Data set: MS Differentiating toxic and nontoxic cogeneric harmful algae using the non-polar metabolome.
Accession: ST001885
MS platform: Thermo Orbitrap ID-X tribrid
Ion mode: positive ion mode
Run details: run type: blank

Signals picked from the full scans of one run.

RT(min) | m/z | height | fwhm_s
2.96 | 413.421 | 1.3e6 | 6
2.96 | 414.442 | 9.7e5 | 6
2.96 | 442.473 | 8.5e5 | 6
2.96 | 781.643 | 5.8e5 | 6
2.96 | 1128.119 | 5.7e5 | 3
3.01 | 706.719 | 7.7e5 | 6
3.02 | 801.553 | 2.0e6 | 3
3.03 | 752.588 | 2.5e6 | 3
3.03 | 508.556 | 8.5e5 | 4
3.08 | 506.420 | 6.1e5 | 9
3.09 | 464.373 | 6.9e5 | 8
3.10 | 708.562 | 2.7e6 | 4
3.10 | 441.298 | 1.8e6 | 6
3.10 | 338.342 | 1.8e6 | 5
3.10 | 360.324 | 1.5e6 | 3
3.10 | 675.676 | 1.2e6 | 3
3.10 | 419.316 | 9.0e5 | 4
3.10 | 697.658 | 7.8e5 | 3
3.12 | 754.562 | 1.2e6 | 3
3.13 | 670.468 | 3.1e6 | 3
3.13 | 740.546 | 3.1e6 | 3
3.13 | 698.499 | 3.0e6 | 3
3.13 | 675.423 | 1.8e6 | 3
3.17 | 383.400 | 6.1e5 | 4
3.20 | 664.536 | 1.4e6 | 3
3.21 | 593.555 | 9.1e5 | 4
3.21 | 525.518 | 6.3e5 | 4
3.22 | 850.251 | 1.3e6 | 3
3.29 | 455.494 | 6.1e5 | 4
3.30 | 670.468 | 1.4e7 | 4
3.30 | 740.546 | 1.0e7 | 4
3.30 | 698.499 | 7.9e6 | 4
3.30 | 368.389 | 7.1e6 | 4
3.30 | 754.562 | 4.0e6 | 4
3.30 | 675.423 | 1.1e6 | 5
3.30 | 653.441 | 9.0e5 | 4
3.30 | 726.531 | 8.4e5 | 4
3.30 | 620.510 | 8.1e5 | 3
3.30 | 697.479 | 7.5e5 | 4
3.30 | 711.494 | 7.4e5 | 5
3.34 | 366.373 | 8.1e5 | 4
3.37 | 824.646 | 7.2e5 | 4
3.39 | 442.456 | 6.6e5 | 3
3.40 | 880.928 | 2.0e6 | 5
3.41 | 397.415 | 1.6e8 | 4
3.41 | 484.520 | 5.1e7 | 5
3.41 | 793.823 | 4.9e7 | 3
3.41 | 498.536 | 3.5e7 | 5
3.41 | 815.805 | 8.3e6 | 4
3.41 | 1212.213 | 3.7e6 | 3
3.41 | 442.473 | 3.1e6 | 5
3.41 | 470.504 | 2.0e6 | 5
3.41 | 894.944 | 6.3e5 | 4
3.42 | 419.397 | 7.8e6 | 6
3.42 | 441.453 | 2.7e6 | 6
3.42 | 512.551 | 1.0e6 | 4
3.43 | 787.693 | 9.1e5 | 6
3.43 | 455.468 | 5.7e5 | 6
3.43 | 809.674 | 5.6e5 | 7
3.44 | 581.439 | 7.1e5 | 4
3.46 | 780.620 | 1.2e6 | 4
3.58 | 736.594 | 1.0e6 | 4
3.60 | 924.270 | 1.3e6 | 4
3.62 | 423.431 | 6.0e5 | 11
3.63 | 618.513 | 1.9e6 | 4
3.63 | 531.408 | 1.6e6 | 4
3.63 | 553.390 | 9.6e5 | 4
3.63 | 576.466 | 9.5e5 | 4
3.64 | 632.528 | 1.4e6 | 4
3.65 | 768.578 | 1.5e6 | 4
3.65 | 698.499 | 1.4e6 | 4
3.65 | 726.531 | 1.3e6 | 4
3.65 | 782.593 | 6.3e5 | 4
3.69 | 411.431 | 5.5e5 | 4
3.83 | 564.619 | 1.4e6 | 4
3.86 | 497.540 | 5.5e5 | 4
3.86 | 396.420 | 5.5e6 | 4
3.86 | 483.525 | 9.7e5 | 4
3.88 | 698.499 | 8.0e6 | 4
3.88 | 768.577 | 6.2e6 | 4
3.88 | 726.530 | 4.4e6 | 4
3.88 | 782.593 | 2.3e6 | 4
3.88 | 703.454 | 7.6e5 | 5
3.89 | 739.526 | 5.9e5 | 5
3.93 | 478.389 | 1.3e6 | 31
3.93 | 492.405 | 7.0e5 | 32
3.97 | 493.386 | 7.1e5 | 3
3.98 | 516.462 | 5.8e5 | 3
3.99 | 951.006 | 9.2e5 | 4
3.99 | 499.539 | 5.9e5 | 2
4.00 | 849.886 | 2.0e7 | 4
4.00 | 871.868 | 3.7e6 | 4
4.00 | 936.991 | 2.4e6 | 4
4.00 | 1296.307 | 1.3e6 | 3
4.00 | 522.597 | 6.8e5 | 4
4.00 | 837.706 | 5.4e5 | 6
4.01 | 425.447 | 8.9e7 | 4
4.01 | 512.551 | 4.2e7 | 5
4.01 | 526.567 | 3.2e7 | 4
4.01 | 447.428 | 6.6e6 | 6
4.01 | 469.484 | 2.3e6 | 6
4.01 | 498.536 | 1.8e6 | 5
4.01 | 540.583 | 8.2e5 | 4
4.02 | 470.504 | 3.0e6 | 6
4.02 | 815.724 | 6.9e5 | 6
4.02 | 483.500 | 5.7e5 | 6
4.03 | 536.165 | 1.3e6 | 4
4.05 | 998.289 | 1.3e6 | 4
4.11 | 451.462 | 5.5e5 | 4
4.20 | 425.447 | 3.4e6 | 4
4.20 | 512.551 | 2.6e6 | 4
4.21 | 526.567 | 1.7e6 | 4
4.34 | 668.619 | 6.7e5 | 4
4.42 | 592.650 | 1.0e6 | 4
4.46 | 494.566 | 1.2e6 | 4
4.48 | 478.389 | 1.4e6 | 42
4.48 | 492.405 | 7.7e5 | 42
4.57 | 1072.307 | 1.4e6 | 4
4.59 | 424.451 | 4.3e6 | 5
4.59 | 511.556 | 1.1e6 | 5
4.59 | 525.572 | 6.9e5 | 5
4.61 | 610.184 | 1.8e6 | 4
4.68 | 450.467 | 1.1e6 | 4
4.69 | 550.629 | 2.4e6 | 4
4.78 | 453.478 | 5.4e7 | 5
4.78 | 540.583 | 3.3e7 | 4
4.78 | 554.598 | 2.6e7 | 5
4.78 | 905.948 | 7.8e6 | 4
4.78 | 475.460 | 5.0e6 | 5
4.78 | 993.053 | 2.1e6 | 4
4.78 | 927.930 | 1.7e6 | 4
4.78 | 526.567 | 1.2e6 | 6
4.78 | 1007.069 | 9.6e5 | 4
4.78 | 568.614 | 6.3e5 | 4
4.79 | 498.536 | 2.9e6 | 6
4.79 | 497.515 | 1.9e6 | 5
4.79 | 843.755 | 5.6e5 | 6
4.82 | 1115.924 | 1.9e6 | 4
4.82 | 1137.906 | 5.6e5 | 3
4.82 | 1203.029 | 5.4e5 | 4
4.83 | 580.614 | 1.4e6 | 5
4.84 | 479.493 | 4.2e6 | 4
4.84 | 566.598 | 1.8e6 | 5
4.84 | 501.475 | 5.3e5 | 4
4.85 | 750.558 | 5.4e7 | 6
4.85 | 764.574 | 4.9e7 | 6
4.85 | 708.512 | 1.8e7 | 5
4.85 | 680.480 | 1.5e7 | 4
4.85 | 663.454 | 8.8e6 | 4
4.85 | 685.436 | 5.5e6 | 4
4.85 | 1370.958 | 2.2e6 | 3
4.85 | 778.590 | 2.0e6 | 4
4.85 | 736.543 | 1.9e6 | 6
4.85 | 1347.882 | 7.8e5 | 4
4.85 | 1141.940 | 7.3e5 | 3
4.85 | 721.507 | 5.6e5 | 6
4.86 | 1413.005 | 7.2e6 | 3
4.86 | 1427.021 | 4.1e6 | 3
4.86 | 707.491 | 1.8e6 | 5
4.86 | 1342.927 | 9.3e5 | 3
5.00 | 566.598 | 2.4e6 | 6
5.00 | 479.493 | 2.3e6 | 6
5.00 | 580.614 | 1.7e6 | 6
5.04 | 735.727 | 1.3e6 | 5
5.13 | 1146.326 | 1.5e6 | 4
5.15 | 620.682 | 5.9e5 | 6
5.16 | 684.203 | 1.4e6 | 5
5.25 | 624.640 | 1.7e6 | 5
5.25 | 537.535 | 1.4e6 | 5
5.25 | 559.517 | 8.1e5 | 5
5.26 | 638.656 | 1.5e6 | 5
5.26 | 582.593 | 8.0e5 | 5
5.29 | 522.597 | 1.4e6 | 6
5.31 | 537.395 | 1.5e6 | 4
5.31 | 560.471 | 7.9e5 | 4
5.31 | 532.439 | 6.9e5 | 4
5.47 | 452.483 | 2.2e6 | 7
5.47 | 539.587 | 7.0e5 | 7
5.68 | 584.636 | 8.7e5 | 5
5.70 | 481.509 | 1.9e7 | 8
5.70 | 503.491 | 2.3e6 | 8
5.70 | 525.547 | 8.1e5 | 8
5.71 | 568.614 | 1.6e7 | 8
5.71 | 582.630 | 1.2e7 | 8
5.71 | 526.567 | 1.4e6 | 8
5.71 | 507.525 | 1.3e6 | 4
5.71 | 594.630 | 1.3e6 | 5
5.71 | 962.011 | 1.0e6 | 6
5.71 | 1049.116 | 7.3e5 | 7
5.71 | 554.598 | 5.6e5 | 8
5.72 | 1220.345 | 1.5e6 | 4
5.72 | 608.645 | 9.8e5 | 4
5.85 | 758.222 | 1.0e6 | 4
5.87 | 763.759 | 1.1e6 | 6
5.87 | 608.645 | 5.7e5 | 6
5.88 | 594.630 | 7.3e5 | 6
5.88 | 507.525 | 6.4e5 | 6
6.19 | 652.672 | 3.4e6 | 4
6.19 | 666.687 | 3.0e6 | 4
6.19 | 565.567 | 2.7e6 | 4
